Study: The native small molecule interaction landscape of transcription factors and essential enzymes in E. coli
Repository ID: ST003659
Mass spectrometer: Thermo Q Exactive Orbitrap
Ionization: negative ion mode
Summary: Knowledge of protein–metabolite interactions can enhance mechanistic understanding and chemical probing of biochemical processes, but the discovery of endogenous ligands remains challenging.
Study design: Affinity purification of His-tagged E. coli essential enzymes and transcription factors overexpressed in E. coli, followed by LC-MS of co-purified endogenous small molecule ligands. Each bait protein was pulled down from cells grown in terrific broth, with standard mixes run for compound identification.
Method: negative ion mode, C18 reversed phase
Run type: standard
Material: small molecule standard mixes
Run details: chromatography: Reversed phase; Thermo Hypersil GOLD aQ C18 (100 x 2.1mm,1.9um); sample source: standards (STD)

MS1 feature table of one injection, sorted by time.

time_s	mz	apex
510	573.848	6.1e4
510	637.589	5.8e4
511	437.436	1.1e5
511	493.266	7.0e4
511	710.819	6.5e4
512	275.150	7.5e4
512	232.914	7.3e4
512	567.846	7.2e4
512	341.233	6.8e4
512	337.957	6.7e4
512	488.932	6.2e4
512	764.828	6.0e4
513	507.281	8.0e4
513	536.833	7.0e4
513	672.791	7.0e4
513	315.181	5.5e4
514	362.941	8.8e4
514	194.981	7.7e4
514	301.165	7.0e4
515	394.102	9.0e4
515	238.921	6.7e4
516	290.963	7.6e4
516	417.213	7.5e4
516	601.863	6.5e4
516	246.000	6.2e4
517	452.455	8.9e4
517	687.577	7.0e4
517	406.941	6.9e4
517	467.205	6.7e4
518	591.462	1.0e5
519	802.806	1.0e5
519	216.936	8.2e4
519	636.814	6.4e4
519	515.148	6.2e4
519	830.761	5.9e4
520	453.394	7.5e4
520	229.107	5.8e4
521	397.107	9.4e4
521	539.271	6.5e4
521	865.606	6.3e4
522	458.873	8.4e4
522	225.112	8.0e4
522	266.151	7.7e4
522	463.255	6.8e4
522	488.932	6.7e4
522	567.845	6.4e4
522	371.171	6.0e4
523	257.102	7.5e4
523	523.276	7.4e4
523	343.176	6.8e4
523	227.164	6.7e4
523	772.791	6.3e4
523	257.239	6.3e4
524	233.154	6.1e4
524	565.883	6.0e4
524	159.030	5.7e4
524	573.848	7.3e4
524	619.839	7.2e4
524	232.914	6.6e4
524	309.174	6.6e4
525	433.244	8.7e4
525	792.555	7.4e4
525	804.806	7.2e4
525	563.306	6.1e4
526	634.834	8.0e4
526	255.123	7.3e4
526	568.841	7.3e4
526	168.962	6.8e4
527	283.155	7.6e4
527	479.250	7.4e4
527	848.739	7.2e4
527	311.222	7.1e4
528	394.884	8.6e4
529	392.926	8.9e4
529	328.965	8.5e4
531	649.851	7.4e4
532	211.133	7.6e4
532	266.151	6.7e4
532	463.255	6.5e4
533	230.984	9.1e4
533	790.633	8.5e4
533	227.128	8.3e4
533	857.575	8.1e4
533	333.191	7.0e4
533	283.191	6.6e4
533	168.962	6.2e4
534	248.960	1.0e5
534	880.755	8.7e4
534	605.587	8.4e4
534	304.979	6.0e4
535	668.849	7.2e4
535	432.909	6.6e4
535	620.889	6.5e4
536	185.154	7.1e4
536	794.569	6.9e4
536	466.470	6.5e4
537	849.576	8.5e4
537	506.852	7.3e4
538	421.896	6.7e4
538	443.228	6.6e4
538	232.914	6.1e4
539	780.807	7.9e4
539	700.858	7.6e4
539	878.753	7.5e4
539	417.212	7.1e4
540	869.609	9.9e4
540	865.607	8.1e4
540	255.123	7.7e4
540	297.134	5.3e4
541	636.813	9.1e4
541	948.743	6.1e4
541	686.601	5.8e4
542	521.260	8.1e4
542	279.163	7.9e4
542	158.924	7.5e4
543	246.997	9.3e4
543	389.218	8.4e4
544	458.873	7.4e4
544	565.883	7.3e4
544	324.975	6.7e4
544	522.853	6.5e4
544	574.844	6.4e4
545	567.846	7.0e4
546	733.819	7.3e4
546	491.285	6.6e4
546	549.524	6.2e4
546	395.228	5.1e4
547	185.081	8.1e4
547	488.932	7.6e4
547	355.176	6.9e4
547	463.218	6.7e4
547	610.875	6.0e4
547	442.945	8.3e4
547	772.792	7.4e4
548	672.791	8.6e4
548	211.133	7.0e4
548	239.092	6.5e4
550	477.234	8.4e4
550	804.805	7.6e4
550	409.404	7.3e4
550	287.113	6.0e4
551	238.921	6.4e4
554	227.164	6.4e4
556	786.770	6.1e4
558	463.255	7.7e4
558	696.838	6.9e4
558	283.155	6.4e4
559	246.997	7.7e4
559	424.843	6.3e4
559	174.893	6.0e4
560	634.622	8.9e4
560	394.102	6.9e4
560	250.919	6.5e4
562	282.252	7.1e4
562	255.123	7.1e4
562	429.212	5.9e4
563	829.605	8.1e4
563	463.218	6.4e4
564	841.574	9.9e4
564	948.740	7.2e4
564	477.234	7.0e4
565	768.792	9.1e4
565	457.925	8.9e4
565	275.149	7.5e4
565	211.133	6.8e4
565	271.227	6.4e4
566	279.163	7.7e4
566	265.928	7.2e4
566	340.953	7.2e4
567	779.596	8.4e4
567	590.827	8.2e4
568	656.867	1.1e5
568	345.001	9.0e4
568	650.814	7.6e4
568	845.557	7.6e4
568	309.174	6.1e4
569	634.834	9.5e4
569	473.280	8.2e4
569	511.293	7.5e4
569	299.186	6.8e4
570	832.815	6.4e4
571	362.940	8.2e4
571	786.825	6.6e4
572	216.987	9.2e4
573	394.884	8.2e4
573	417.212	7.9e4
573	442.945	7.4e4
574	489.270	9.6e4
574	266.890	6.8e4
576	568.841	8.6e4
576	420.922	8.5e4
577	489.882	7.6e4
577	396.392	7.6e4
577	592.834	7.3e4
577	902.749	6.6e4
578	433.244	8.1e4
578	804.806	7.5e4
578	395.228	7.3e4
578	275.150	6.6e4
579	865.607	6.8e4
